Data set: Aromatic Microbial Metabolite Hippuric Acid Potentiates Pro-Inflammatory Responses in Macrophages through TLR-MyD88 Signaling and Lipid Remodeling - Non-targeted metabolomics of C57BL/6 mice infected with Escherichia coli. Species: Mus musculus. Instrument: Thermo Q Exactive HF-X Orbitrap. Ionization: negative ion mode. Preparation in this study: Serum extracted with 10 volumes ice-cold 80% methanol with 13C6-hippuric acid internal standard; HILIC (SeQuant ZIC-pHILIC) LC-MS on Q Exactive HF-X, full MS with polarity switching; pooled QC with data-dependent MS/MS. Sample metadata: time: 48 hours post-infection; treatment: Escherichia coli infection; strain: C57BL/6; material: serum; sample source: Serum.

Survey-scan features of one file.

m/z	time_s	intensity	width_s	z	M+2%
213.1132	314	2.5e5	38	-	-
91.0400	315	1.9e6	12	-	-
90.0277	315	1.1e6	10	-	-
189.0404	316	1.7e6	8	-	-
134.0490	316	2.7e5	10	-	-
138.0196	317	3.3e6	7	-	-
91.0220	319	3.1e6	51	-	-
143.1077	319	2.9e6	5	-	-
160.0615	319	1.3e6	17	-	-
90.0277	319	1.1e6	6	-	-
131.0348	319	5.8e5	28	-	-
164.0672	320	2.2e5	11	-	-
85.0295	321	1.1e6	72	-	-
237.1245	322	3.1e6	9	-	-
157.1233	322	2.6e6	25	1	-
87.0451	322	2.4e6	32	-	-
101.0607	322	2.1e6	6	-	-
154.0621	322	2.4e5	30	-	-
112.9855	323	2.8e6	18	-	-
181.0367	324	1.2e6	26	-	-
217.0830	324	1.1e6	36	1	22
307.0842	324	5.0e5	14	1	-
98.0247	324	3.3e5	46	-	-
137.0243	324	2.5e5	33	-	-
100.0530	325	2.2e5	20	-	-
170.9968	326	8.4e5	75	-	-
110.0723	326	2.5e5	35	-	-
189.0404	328	2.5e6	16	1	-
188.0757	328	2.1e6	8	-	-
101.0607	328	1.9e6	5	-	-
73.0295	328	1.2e6	12	-	-
116.0352	328	1.1e6	16	-	-
173.0954	328	5.5e5	16	-	-
201.1132	328	3.8e5	30	-	-
210.0442	328	2.2e5	25	-	-
237.1245	329	3.0e6	39	-	-
147.0451	329	1.2e6	15	1	-
76.9700	329	8.7e5	30	-	-
247.0631	329	4.3e5	5	-	-
101.0607	331	2.0e6	33	-	-
250.0680	331	4.1e5	17	-	-
124.0073	331	2.5e5	27	-	-
164.0767	331	2.5e5	12	-	-
121.0294	332	2.2e6	6	-	-
189.0767	332	3.1e5	55	-	-
115.0764	333	2.3e6	18	-	-
398.1604	334	3.1e5	27	-	-
164.0685	334	2.3e5	11	-	-
188.0695	334	2.2e5	36	-	-
143.1076	335	2.8e6	9	-	-
231.0986	335	9.0e5	39	-	-
279.0404	335	6.2e5	27	-	-
125.0719	335	5.5e5	41	-	-
127.0512	335	3.2e5	46	-	-
375.1522	335	3.1e5	20	1	-
209.0544	335	2.9e5	35	-	-
313.0713	335	2.1e5	26	-	-
166.0510	335	2.0e5	12	-	-
121.0294	337	2.2e6	6	-	-
73.0294	337	1.2e6	9	-	-
322.0463	337	5.8e5	23	-	-
124.9913	339	3.7e6	14	-	-
103.0149	340	2.4e6	11	-	-
76.9700	340	8.4e5	8	-	-
169.0618	341	3.3e5	41	-	-
143.1076	342	2.8e6	25	-	-
171.0233	342	4.6e5	21	-	-
112.9855	343	2.1e6	8	-	-
187.0773	343	2.5e5	45	-	-
130.0872	344	9.2e5	5	-	-
76.9700	346	8.7e5	7	-	-
73.0295	347	1.3e6	16	-	-
225.9721	347	2.2e5	16	-	-
227.9700	347	2.2e5	14	-	-
274.0868	347	2.0e5	18	-	-
266.9987	350	4.2e6	21	-	-
121.0294	350	2.3e6	14	-	-
112.9855	350	1.9e6	5	-	-
268.9967	351	4.0e6	23	1	-
84.0091	351	1.7e6	54	-	-
213.0153	351	2.3e5	6	-	-
292.0048	351	2.2e5	34	-	-
115.0764	352	2.1e6	82	-	-
254.9334	352	3.5e5	33	-	-
268.0019	353	3.0e5	21	-	-
121.0294	355	2.1e6	5	-	-
145.0618	355	8.2e5	47	-	-
252.9354	355	3.2e5	30	-	-
290.0068	355	2.1e5	34	-	-
157.1233	356	2.5e6	31	-	-
112.9855	356	1.8e6	22	-	-
129.0920	356	1.0e6	42	-	-
76.9700	356	9.1e5	13	-	-
84.0091	357	1.6e6	6	-	-
73.0294	357	1.0e6	6	1	-
169.8495	358	4.0e5	41	-	-
137.1044	360	3.5e6	6	-	-
336.0726	360	2.6e5	16	-	-
146.0458	361	2.7e6	4	-	-
99.0451	361	2.5e5	34	-	-
